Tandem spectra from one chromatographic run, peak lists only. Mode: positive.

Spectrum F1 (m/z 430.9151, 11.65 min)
<peaks>
  127.1467 69
  133.0875 58
  158.9654 130
  177.1206 61
  184.8933 69
  204.2596 77
  226.9526 999
  227.9538 73
  228.9510 52
  274.1353 63
  292.9604 55
  294.9396 54
  311.2896 52
  312.2982 41
  362.9301 63
  372.2317 69
  388.8499 67
  415.2582 51
  428.2409 101
  428.2977 48
  429.2717 61
  429.3189 190
</peaks>

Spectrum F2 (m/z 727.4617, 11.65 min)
<peaks>
  685.4363 999
  686.4395 445
  687.4415 118
  725.5154 28
  727.4577 35
</peaks>

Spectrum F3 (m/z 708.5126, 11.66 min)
<peaks>
  383.1409 57
  384.1490 20
  439.2021 131
  440.2095 91
  495.2651 838
  496.2702 243
  497.2696 45
  551.3279 336
  552.3336 132
  553.3314 48
  607.3886 145
  607.4456 21
  608.3981 61
  663.4540 817
  663.5900 21
  664.4567 460
  665.4607 64
  666.4670 27
  705.3980 23
  705.5154 19
  708.5107 999
</peaks>

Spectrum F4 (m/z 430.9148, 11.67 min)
<peaks>
  133.0875 66
  136.8517 64
  141.1621 63
  156.9855 51
  158.9644 163
  226.9530 999
  227.0714 56
  228.9630 71
  255.9416 69
  261.1321 77
  280.9689 51
  294.9377 53
  309.2948 56
  362.9258 67
  376.6838 67
  389.1812 56
  415.2535 50
  429.1781 116
  429.2157 60
  429.2603 130
  429.3188 160
</peaks>

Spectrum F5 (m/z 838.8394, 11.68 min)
<peaks>
  107.0788 89
  158.9609 110
  173.0785 833
  174.0809 89
  174.1311 92
  176.1445 267
  177.1283 84
  179.1101 101
  217.1066 488
  226.9526 999
  261.1256 101
  294.9418 143
  297.2410 94
  362.9297 201
  430.9195 110
  469.9231 84
  498.8947 94
  566.8970 249
  634.8770 168
  647.4577 81
  685.4390 115
  686.4349 101
  702.8557 221
  770.8470 110
  771.4835 171
  834.5571 109
  835.5590 114
  836.5635 181
</peaks>

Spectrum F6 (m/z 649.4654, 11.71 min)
<peaks>
  111.0399 37
  167.0690 44
  177.0659 33
  195.0634 53
  213.0735 250
  214.0787 87
  226.9522 52
  347.2048 42
  365.1899 45
  379.1983 36
  423.1992 60
  425.2097 41
  426.2022 31
  477.3164 80
  480.2691 32
  497.1410 31
  535.3205 119
  536.3268 73
  537.3349 126
  538.3405 70
  589.4414 60
  591.0623 34
  591.4506 36
  646.5275 36
  647.2410 35
  647.3851 68
  647.4490 547
  649.4641 999
</peaks>

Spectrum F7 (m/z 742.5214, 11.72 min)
<peaks>
  158.9632 105
  205.0857 326
  223.0967 97
  226.9481 70
  251.0899 266
  252.0936 86
  265.9602 80
  266.9710 74
  269.1040 122
  317.1758 66
  369.2422 79
  381.2203 87
  382.2214 102
  403.2025 73
  430.9110 86
  431.9408 65
  463.2269 110
  469.9226 86
  518.2742 105
  553.3705 115
  575.3552 181
  630.3901 268
  632.4101 89
  635.3732 149
  663.4529 96
  684.5173 83
  687.4722 300
  742.5195 999
</peaks>

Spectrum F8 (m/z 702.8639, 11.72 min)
<peaks>
  158.9633 346
  165.0153 113
  226.0539 96
  226.9523 999
  294.9392 98
  320.2401 100
  362.9259 478
  401.9579 154
  430.9116 834
  431.9196 152
  439.2039 309
  440.3032 134
  447.9030 108
  482.2814 102
  495.2707 321
  498.9001 150
  550.3179 102
  551.3383 244
  566.8854 144
  607.3748 154
  633.3867 98
  634.8630 169
  663.4526 144
  666.4757 98
  685.4483 113
  699.3956 131
  699.4581 129
  702.8623 173
</peaks>

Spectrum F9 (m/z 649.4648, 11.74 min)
<peaks>
  133.0851 40
  139.0841 38
  149.0585 59
  193.0475 42
  195.0657 53
  213.0766 250
  226.9493 67
  305.1801 88
  306.1835 63
  347.1864 53
  362.9553 44
  365.1961 93
  423.2070 72
  424.2055 57
  427.2328 40
  447.9071 39
  477.3145 92
  478.3217 79
  535.3288 111
  536.3350 46
  537.3397 158
  589.4395 130
  590.4381 51
  646.4132 47
  646.5366 72
  647.3554 70
  647.4493 548
  649.4620 999
</peaks>

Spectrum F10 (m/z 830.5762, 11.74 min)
<peaks>
  131.8779 73
  173.0781 120
  194.1561 64
  267.2978 66
  277.1044 192
  279.1600 62
  280.1319 82
  284.0461 73
  288.1567 177
  295.1175 78
  317.1564 73
  334.1643 220
  352.1832 96
  474.3900 67
  556.7659 68
  599.4272 63
  659.4557 91
  692.5448 81
  693.5004 66
  710.5306 125
  718.4515 74
  768.5566 97
  769.5422 74
  770.5472 124
  771.5662 124
  827.9651 86
  828.5646 314
  830.5763 999
</peaks>

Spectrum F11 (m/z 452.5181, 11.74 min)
<peaks>
  184.8850 65
  187.7920 70
  206.0954 58
  227.2015 62
  231.0878 56
  302.1400 64
  303.1025 59
  315.1750 72
  315.9594 61
  336.9207 61
  358.1935 73
  386.1361 59
  408.9430 62
  409.1725 80
  412.2581 62
  414.2608 73
  419.2542 73
  449.3659 59
  450.2900 103
  450.5057 59
  452.5188 999
</peaks>

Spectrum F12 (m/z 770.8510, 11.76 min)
<peaks>
  91.0902 105
  108.0846 158
  147.1790 120
  158.9634 184
  226.9511 999
  228.9659 95
  251.0894 184
  252.0959 162
  269.1027 134
  308.1512 105
  362.9268 272
  393.2040 99
  430.9156 298
  469.9184 95
  497.3100 111
  498.8994 513
  500.0878 97
  533.2741 107
  566.8912 217
  634.8690 306
  645.4015 113
  663.4037 176
  702.8649 150
  704.4606 115
  739.4726 97
  767.5579 128
  768.4769 122
  770.8434 128
</peaks>

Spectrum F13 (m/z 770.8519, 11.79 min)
<peaks>
  108.0803 148
  158.9634 435
  189.0898 96
  211.0796 94
  226.9536 999
  232.9797 111
  265.9700 109
  269.1078 109
  270.1068 123
  290.1397 119
  333.2096 123
  362.9245 261
  381.2184 146
  430.9119 140
  431.9223 138
  498.9056 623
  523.2623 153
  566.8889 420
  600.4868 98
  627.8693 105
  634.8807 228
  651.5219 100
  663.4074 194
  687.4267 96
  702.8326 136
  703.8860 100
  767.6138 146
  768.6147 132
</peaks>

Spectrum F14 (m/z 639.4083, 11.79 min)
<peaks>
  130.1557 52
  136.1169 68
  156.0716 45
  158.9656 68
  211.0618 58
  226.9507 113
  233.1225 56
  234.1598 48
  265.9634 75
  282.3126 51
  283.2610 51
  284.2711 48
  350.2825 47
  353.3622 51
  381.0805 43
  383.2021 46
  401.0290 52
  521.5928 44
  528.2548 48
  534.4850 49
  553.2947 66
  569.3157 119
  570.3262 71
  572.3331 49
  576.5016 46
  636.4010 47
  637.4255 54
  639.4069 999
</peaks>

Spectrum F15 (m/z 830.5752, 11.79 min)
<peaks>
  142.9387 142
  158.9631 146
  203.1120 148
  216.9169 97
  226.9509 152
  252.8780 92
  270.1527 180
  277.1057 129
  295.1105 193
  306.1681 153
  334.1638 193
  336.1706 142
  356.1530 138
  362.9241 138
  366.2235 97
  430.9188 105
  538.3708 105
  656.4232 112
  718.4399 110
  728.4944 97
  763.2739 109
  769.5275 114
  770.5319 234
  770.5633 135
  826.5803 94
  827.4587 144
  828.5574 195
  830.5678 999
</peaks>

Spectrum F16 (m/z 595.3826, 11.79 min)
<peaks>
  144.1213 65
  158.9628 62
  159.9644 66
  226.9494 57
  232.0874 64
  235.1293 57
  252.8784 58
  254.3050 58
  258.9655 65
  282.3114 109
  293.2159 65
  312.3367 70
  362.9274 89
  375.2171 66
  383.2437 61
  389.8605 68
  430.9117 167
  495.5702 61
  506.5602 58
  509.2788 62
  509.5453 69
  514.5262 66
  525.2836 146
  563.3577 58
  592.6071 72
  593.3583 98
  593.5135 61
  595.3804 999
</peaks>

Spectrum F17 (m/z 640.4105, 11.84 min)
<peaks>
  122.1009 135
  130.9903 121
  137.1078 155
  158.9666 144
  169.1029 124
  171.0703 152
  186.0995 160
  226.9491 166
  233.1285 141
  234.7419 135
  243.1154 116
  275.1180 155
  276.1191 119
  340.1249 127
  355.3479 116
  403.3280 155
  469.9224 127
  485.2935 171
  506.9474 130
  510.2374 174
  569.3219 207
  573.3000 130
  576.4904 149
  576.5246 210
  637.4055 163
  638.6816 152
  638.8937 121
  640.4077 999
</peaks>

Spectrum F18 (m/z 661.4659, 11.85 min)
<peaks>
  136.0627 33
  136.0890 28
  157.0827 31
  163.0806 30
  179.0687 73
  190.1202 27
  197.0814 32
  207.0718 31
  209.0719 28
  225.0747 96
  226.9523 43
  246.1037 28
  377.1869 39
  427.2961 27
  430.9241 29
  437.2127 39
  438.2148 59
  440.2784 28
  496.2788 28
  522.2750 28
  524.8296 46
  549.3415 136
  550.3486 75
  657.3805 33
  658.3642 41
  659.3763 37
  659.5660 41
  661.4668 999
</peaks>

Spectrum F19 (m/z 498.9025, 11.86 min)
<peaks>
  143.0315 65
  158.9626 190
  185.8878 58
  226.9501 999
  227.9558 51
  231.0879 55
  242.2969 76
  255.2859 58
  265.9492 59
  277.2845 69
  287.1338 53
  290.2144 51
  320.8657 99
  362.9293 110
  363.9142 56
  409.1485 55
  430.9090 118
  435.1693 56
  455.3128 97
  463.2808 112
  463.7692 55
  495.5614 187
  496.2897 55
  496.5698 85
  496.8271 59
  497.2398 69
  497.3055 63
  497.3910 61
</peaks>

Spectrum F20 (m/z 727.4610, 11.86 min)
<peaks>
  122.0945 72
  158.9616 65
  226.9498 142
  233.1316 61
  241.2509 59
  251.0945 109
  311.3000 63
  320.8675 59
  340.9807 78
  350.2676 61
  377.1898 70
  397.2437 63
  435.0821 59
  438.2387 70
  471.2440 75
  566.8876 67
  588.5076 82
  589.5056 61
  657.3703 97
  661.4610 109
  668.3271 74
  685.4388 719
  686.4338 304
  687.4370 109
  723.5264 83
  724.5677 83
  725.6130 104
  727.4583 999
</peaks>

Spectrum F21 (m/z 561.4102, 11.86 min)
<peaks>
  135.0023 82
  158.9630 80
  165.0128 88
  220.9335 84
  226.9523 170
  231.0819 88
  280.2352 92
  284.3012 88
  328.8344 84
  363.1488 109
  381.1388 109
  407.8613 82
  469.3233 99
  477.7817 92
  490.4788 115
  491.3319 86
  500.4795 84
  517.2994 115
  526.8469 103
  544.5906 84
  547.3297 88
  548.4990 124
  558.4016 103
  558.4925 103
  558.5521 321
  559.5161 122
  559.8934 145
  561.4036 999
</peaks>

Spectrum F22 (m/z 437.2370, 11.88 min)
<peaks>
  165.0077 48
  184.8891 45
  226.7521 46
  226.9556 65
  259.7732 51
  272.0170 39
  293.2840 49
  320.8603 55
  330.7426 66
  372.1661 39
  373.2227 42
  434.2148 48
  434.2563 45
  434.2943 61
  435.2223 42
  437.2365 999
</peaks>

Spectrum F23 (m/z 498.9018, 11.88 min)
<peaks>
  158.9652 156
  159.9946 63
  175.0130 62
  184.8905 59
  226.2545 53
  226.9513 999
  227.2502 70
  228.9548 101
  229.9577 59
  285.3020 61
  294.9410 110
  362.9255 119
  414.1271 55
  430.9208 58
  448.2654 57
  456.3244 55
  457.3112 53
  463.2806 68
  494.5796 61
  495.5709 233
  496.2431 66
  496.3162 58
  496.5754 120
  496.8217 71
  497.2255 67
  497.2595 85
  497.3140 106
  497.3230 111
</peaks>

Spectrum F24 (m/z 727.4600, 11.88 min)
<peaks>
  141.0887 82
  158.9666 144
  194.7945 75
  226.9464 147
  228.0813 94
  247.2007 91
  252.8780 82
  311.8901 84
  362.9174 111
  392.9355 81
  422.3284 77
  437.2434 75
  550.3620 89
  551.3411 123
  551.3785 101
  566.8895 75
  596.9171 82
  610.3885 84
  661.4656 526
  662.4669 223
  674.5051 87
  685.4366 380
  686.4333 216
  687.4295 108
  688.4368 87
  725.4999 118
  725.5900 110
  727.4558 999
</peaks>

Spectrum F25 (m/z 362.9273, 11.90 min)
<peaks>
  90.9775 61
  129.9900 61
  158.9636 268
  197.9797 62
  226.8027 53
  226.9517 999
  227.9504 52
  243.0876 47
  275.1180 40
  293.2159 49
  305.1574 47
  315.1323 49
  360.1687 60
  360.2117 38
  360.2408 68
  360.3515 51
  361.1438 118
  361.1831 80
  361.2313 36
  361.2780 46
  361.3685 39
</peaks>

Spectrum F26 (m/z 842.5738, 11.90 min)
<peaks>
  226.9520 321
  254.1533 82
  265.9658 117
  272.1672 87
  300.1578 107
  318.1677 119
  328.1495 107
  346.1665 315
  347.1677 98
  362.9257 90
  364.1740 62
  365.1755 65
  401.9354 63
  430.9208 142
  498.9029 102
  537.9110 65
  559.3068 62
  566.8834 93
  567.8947 76
  634.8756 91
  670.4372 83
  702.8577 93
  730.4395 122
  731.4561 71
  772.4866 103
  782.5566 209
  783.5530 91
  842.5723 999
</peaks>

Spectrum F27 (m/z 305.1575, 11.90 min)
<peaks>
  165.1484 48
  208.1032 47
  288.6839 37
  289.2895 35
  303.1068 42
  303.1404 65
  305.1592 999
</peaks>

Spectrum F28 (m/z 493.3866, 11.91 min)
<peaks>
  158.9641 36
  162.1036 44
  210.2156 42
  242.2845 34
  243.2893 37
  253.2073 42
  269.1410 34
  270.1395 34
  315.1711 36
  326.8848 38
  338.3801 38
  345.1758 34
  361.7961 36
  381.2613 45
  423.1838 43
  439.0349 42
  455.3157 77
  463.2636 43
  464.7899 36
  472.8049 49
  490.3175 39
  490.4360 36
  490.4922 52
  490.8351 47
  491.2942 80
  491.4731 41
  491.5569 41
  493.3836 999
</peaks>

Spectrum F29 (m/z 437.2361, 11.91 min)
<peaks>
  127.1152 55
  129.9832 40
  165.0128 47
  184.8893 91
  186.1809 40
  188.9886 46
  226.9616 40
  303.1616 36
  305.1331 57
  315.0969 40
  327.2303 41
  371.1536 42
  392.9594 54
  393.1093 36
  399.3051 55
  402.2615 40
  434.2149 36
  434.2585 33
  434.3269 36
  435.2101 35
  437.2357 999
</peaks>

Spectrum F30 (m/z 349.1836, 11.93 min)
<peaks>
  107.0087 43
  208.0575 50
  265.9592 62
  283.0211 68
  318.1677 45
  318.7324 46
  347.1307 46
  347.1670 133
  347.2619 39
  349.1837 999
</peaks>

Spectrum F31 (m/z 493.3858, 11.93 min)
<peaks>
  184.8880 62
  218.9238 83
  233.2261 69
  242.2881 63
  252.8752 74
  253.0714 67
  254.2887 79
  269.1365 69
  288.9311 69
  346.1864 77
  370.1536 65
  381.2480 62
  447.7648 90
  451.6984 109
  453.7819 76
  455.3180 118
  466.4180 91
  489.8269 67
  490.2704 74
  490.4525 63
  490.8193 70
  490.8781 63
  491.1295 67
  491.2522 65
  491.2895 139
  491.4692 90
  491.5571 62
  493.3867 999
</peaks>

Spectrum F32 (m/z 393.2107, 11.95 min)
<peaks>
  158.9621 166
  226.9472 85
  229.7891 53
  294.0962 53
  335.7569 52
  354.3698 49
  362.1828 62
  390.3524 47
  390.3799 48
  391.2043 73
  391.2849 51
  393.2089 999
</peaks>

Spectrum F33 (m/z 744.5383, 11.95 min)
<peaks>
  189.0891 157
  205.0871 204
  223.0959 177
  226.9535 233
  233.0800 391
  251.0913 999
  252.0933 106
  265.9590 117
  291.0732 95
  382.2319 137
  392.2895 123
  430.9203 143
  442.2785 140
  463.2324 129
  469.9104 135
  554.3936 120
  572.4004 96
  575.3610 152
  632.4150 193
  633.4358 146
  684.5042 149
  687.4785 183
  688.4936 124
  740.5576 141
  741.4766 141
  741.5714 118
  742.4903 113
  744.5366 779
</peaks>

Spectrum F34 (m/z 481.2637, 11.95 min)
<peaks>
  173.0808 52
  200.0970 50
  210.1094 72
  226.9499 81
  230.2509 53
  243.9388 57
  254.2876 111
  271.1614 76
  354.8983 52
  366.3421 53
  397.1490 50
  411.1644 48
  441.2983 166
  442.2985 90
  443.0688 63
  450.2446 50
  465.5159 39
  477.3387 48
  478.2566 67
  478.3654 52
  478.5327 59
  479.1865 80
  479.2444 61
  479.4665 53
  479.5371 88
  481.2612 999
</peaks>

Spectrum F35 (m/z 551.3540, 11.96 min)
<peaks>
  122.0980 90
  129.9924 94
  144.0761 102
  196.9535 116
  197.9771 90
  214.1240 98
  226.9469 147
  227.2619 118
  232.1302 98
  235.1232 96
  250.2615 98
  266.9729 88
  271.3122 96
  283.3159 84
  298.2646 90
  371.1614 100
  392.3919 121
  425.2140 86
  427.3337 86
  457.3248 86
  481.2543 196
  508.5429 402
  509.5448 157
  515.3082 90
  516.3433 88
  548.4183 98
  549.4280 188
  551.3517 999
</peaks>

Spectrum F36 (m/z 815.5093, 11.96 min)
<peaks>
  150.1225 70
  158.9643 75
  171.0628 85
  173.0835 63
  174.1272 63
  197.9771 64
  207.1370 70
  226.9522 209
  242.9265 94
  243.9419 102
  245.1184 75
  251.0963 143
  266.9762 66
  355.0746 89
  388.8596 63
  516.9495 80
  522.7988 64
  540.8786 70
  610.8961 63
  647.8602 64
  661.4534 97
  662.4684 133
  676.8445 69
  734.4596 92
  749.4598 64
  749.9939 67
  813.8193 80
  815.5138 999
</peaks>

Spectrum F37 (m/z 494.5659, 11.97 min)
<peaks>
  135.0069 27
  157.0179 38
  158.9637 78
  171.0652 26
  191.0600 27
  218.9207 29
  226.9508 294
  270.3190 26
  293.9969 33
  300.3371 33
  301.7183 27
  311.1802 32
  355.8584 29
  362.9296 32
  409.1245 28
  414.2894 26
  430.9102 27
  449.9950 26
  455.3078 32
  455.3493 26
  456.3119 32
  463.2834 26
  464.2838 27
  491.3894 27
  492.2960 60
  492.5040 33
  492.7983 36
  494.5653 999
</peaks>

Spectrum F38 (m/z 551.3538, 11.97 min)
<peaks>
  155.0663 87
  158.9660 96
  160.9729 89
  171.0652 162
  184.1039 78
  220.9395 80
  264.2675 78
  282.3091 89
  298.3469 151
  348.3706 80
  394.4206 93
  412.0967 76
  430.9077 100
  465.5172 86
  469.1769 76
  480.5090 84
  481.2591 227
  483.2702 78
  506.4189 80
  507.5124 84
  508.5411 271
  508.6518 86
  519.4998 80
  521.2977 84
  534.5450 89
  548.3566 86
  549.3358 91
  551.3516 999
</peaks>

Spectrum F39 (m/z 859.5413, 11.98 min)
<peaks>
  129.9855 94
  158.9656 142
  217.1021 285
  218.1087 87
  226.9507 189
  242.9294 96
  265.9666 144
  269.0351 94
  281.9671 79
  325.0164 102
  336.9429 83
  354.3657 79
  362.9272 100
  363.9155 89
  364.1357 79
  431.4491 77
  441.2966 127
  442.3137 77
  603.4951 79
  624.7765 83
  694.4476 81
  720.9082 81
  796.7623 81
  855.6125 133
  856.6124 121
  856.7527 79
  857.5705 102
  859.5374 999
</peaks>

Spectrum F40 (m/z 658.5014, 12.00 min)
<peaks>
  151.0749 44
  161.0603 31
  179.0710 111
  189.0537 68
  197.0832 38
  207.0657 308
  225.0763 429
  226.0761 81
  243.0872 33
  317.1777 38
  377.1927 68
  398.0177 29
  434.2501 93
  435.2570 52
  437.2126 52
  467.3345 48
  489.3178 184
  490.3221 43
  546.3769 199
  547.3796 72
  549.3429 122
  551.3321 40
  590.4983 37
  601.4417 149
  602.4496 54
  655.3688 36
  656.4836 70
  658.5016 999
</peaks>

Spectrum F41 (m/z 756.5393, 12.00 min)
<peaks>
  158.9654 65
  194.1174 38
  201.1326 62
  226.9537 70
  228.1413 39
  246.1488 69
  256.1327 125
  265.9610 59
  274.1411 59
  275.1448 44
  275.1709 39
  302.1380 87
  303.1384 44
  317.1761 51
  320.1494 275
  321.1531 79
  322.1537 84
  362.9308 42
  472.2664 107
  473.2689 43
  532.2818 39
  584.3943 141
  585.3962 56
  644.4166 79
  645.4269 54
  696.5193 214
  697.5213 70
  756.5364 999
</peaks>

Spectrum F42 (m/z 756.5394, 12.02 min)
<peaks>
  197.9769 20
  226.9533 46
  228.1365 23
  230.1541 22
  246.1477 55
  256.1321 64
  274.1434 70
  284.1259 41
  293.1588 21
  302.1398 78
  303.1413 34
  317.1765 46
  320.1523 191
  321.1505 44
  472.2644 57
  473.2664 58
  501.3233 21
  502.3205 20
  532.2937 30
  584.3920 91
  585.3956 45
  586.4064 21
  644.4114 64
  645.4169 30
  696.5153 177
  697.5168 64
  698.5253 42
  756.5378 999
</peaks>

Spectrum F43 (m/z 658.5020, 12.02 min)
<peaks>
  133.0645 41
  179.0697 153
  181.0844 57
  197.0813 39
  207.0654 178
  225.0764 760
  226.0775 85
  226.9517 46
  293.1741 81
  322.1396 41
  325.0882 47
  337.2044 43
  363.2552 39
  377.1933 76
  434.2540 85
  437.2175 58
  467.3313 43
  489.3196 134
  544.3629 41
  546.3743 154
  547.3843 84
  549.3401 86
  550.3447 39
  601.4421 80
  602.4476 47
  655.5076 39
  656.4824 42
  658.5005 999
</peaks>

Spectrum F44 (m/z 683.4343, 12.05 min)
<peaks>
  150.1248 54
  225.0727 96
  226.9541 54
  227.0786 62
  230.1057 57
  311.2930 73
  320.8640 51
  352.8986 54
  383.1425 64
  420.2249 52
  430.9091 109
  442.2560 58
  467.3430 54
  468.3409 54
  481.8667 65
  515.9268 54
  522.5959 57
  533.4412 52
  597.3142 62
  613.3370 121
  614.3387 112
  615.3751 53
  680.6342 79
  681.3596 84
  681.4081 84
  681.4515 78
  681.5612 58
  683.4357 999
</peaks>

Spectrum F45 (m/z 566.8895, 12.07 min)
<peaks>
  90.9743 147
  111.0525 155
  158.9654 522
  184.8877 172
  226.9497 728
  227.9559 158
  228.2075 144
  228.9567 141
  264.2672 166
  265.9545 130
  282.3112 260
  294.9420 514
  296.9936 119
  304.2018 133
  310.3144 133
  362.9262 739
  363.9281 186
  401.9420 135
  430.9108 999
  485.7932 130
  492.5588 144
  506.4884 130
  520.5840 152
  522.5594 198
  550.5141 130
  563.3409 138
  564.6002 127
  565.3607 322
</peaks>

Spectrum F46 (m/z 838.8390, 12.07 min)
<peaks>
  135.0022 88
  184.8877 87
  216.9168 80
  226.9505 999
  227.9497 141
  294.9445 134
  346.1596 150
  347.1826 77
  362.9215 119
  386.9852 83
  401.9460 110
  407.2583 85
  430.9118 296
  431.9243 87
  485.2801 93
  498.9023 196
  566.8870 358
  567.8904 165
  634.8801 190
  635.8736 90
  671.3607 95
  702.8660 235
  703.7184 77
  771.4682 101
  782.5590 105
  783.5892 113
  835.5358 93
  838.8350 121
</peaks>

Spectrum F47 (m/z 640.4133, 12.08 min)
<peaks>
  90.9762 155
  129.9877 165
  137.1078 155
  141.0556 223
  197.9711 158
  200.1051 169
  226.9535 378
  243.1153 162
  265.9639 259
  269.9562 183
  280.1285 165
  334.9399 151
  420.9020 176
  482.5306 155
  494.5662 158
  504.9668 176
  553.6145 162
  567.3112 162
  569.3228 191
  570.2968 284
  571.3477 180
  576.4849 198
  606.3896 327
  608.3898 205
  637.4338 162
  638.5393 183
  638.6863 216
  640.4125 999
</peaks>

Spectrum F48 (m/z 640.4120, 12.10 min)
<peaks>
  108.0797 208
  158.9641 113
  225.0705 127
  226.9521 332
  255.9285 124
  261.1286 144
  283.2673 227
  284.2675 116
  298.8762 169
  311.2977 254
  313.2095 116
  373.1611 116
  409.2869 113
  410.2964 116
  492.5443 130
  497.3716 188
  511.4607 133
  551.3363 133
  571.5190 119
  572.9377 141
  576.4983 183
  576.5190 188
  607.8685 141
  620.2672 116
  637.3940 136
  637.4396 160
  638.2899 119
  640.4097 999
</peaks>

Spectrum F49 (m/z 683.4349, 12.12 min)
<peaks>
  151.0798 57
  158.9667 93
  161.0134 59
  175.0053 63
  184.8879 64
  225.0648 67
  226.0811 56
  226.1140 59
  226.9497 210
  263.1073 56
  320.8641 56
  336.2077 59
  343.1452 57
  381.1273 60
  392.2300 67
  460.9407 57
  467.3294 60
  498.9004 60
  510.3500 61
  522.5936 75
  559.4794 61
  576.4997 57
  634.8809 64
  679.4911 118
  680.8887 59
  681.4001 106
  681.6242 124
  683.4310 999
</peaks>

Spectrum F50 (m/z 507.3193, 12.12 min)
<peaks>
  135.0070 95
  159.0043 102
  171.0678 70
  183.0981 84
  200.2095 93
  228.2318 142
  233.9803 79
  238.9105 70
  257.2646 74
  271.1546 70
  284.2924 138
  299.3170 82
  300.9859 79
  302.1645 74
  418.2730 77
  419.2260 77
  437.2383 199
  438.2377 122
  441.2970 156
  460.2146 72
  467.7856 81
  469.3408 74
  504.3222 104
  504.5503 99
  505.1943 91
  505.2628 72
  505.5527 147
  507.3232 999
</peaks>

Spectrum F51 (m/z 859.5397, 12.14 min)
<peaks>
  131.0747 87
  200.0603 82
  216.9199 93
  221.9702 108
  226.9505 376
  234.0807 87
  242.2072 85
  243.9604 108
  265.9669 106
  325.1205 99
  328.2717 85
  332.1850 97
  347.2126 108
  441.3012 163
  442.2998 87
  467.4842 93
  469.9423 122
  517.3563 99
  635.8892 89
  639.4122 89
  731.5815 93
  749.4508 108
  757.5805 85
  856.5715 93
  857.5021 89
  857.6397 103
  857.7072 129
  859.5354 999
</peaks>

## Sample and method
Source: Cyanobacteria
Acquired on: maXis
Preparation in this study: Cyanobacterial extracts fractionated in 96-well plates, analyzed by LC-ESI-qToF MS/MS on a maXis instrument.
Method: LC-ESI-qToF MS/MS, maXis
Title: Cyanobacteria
MassIVE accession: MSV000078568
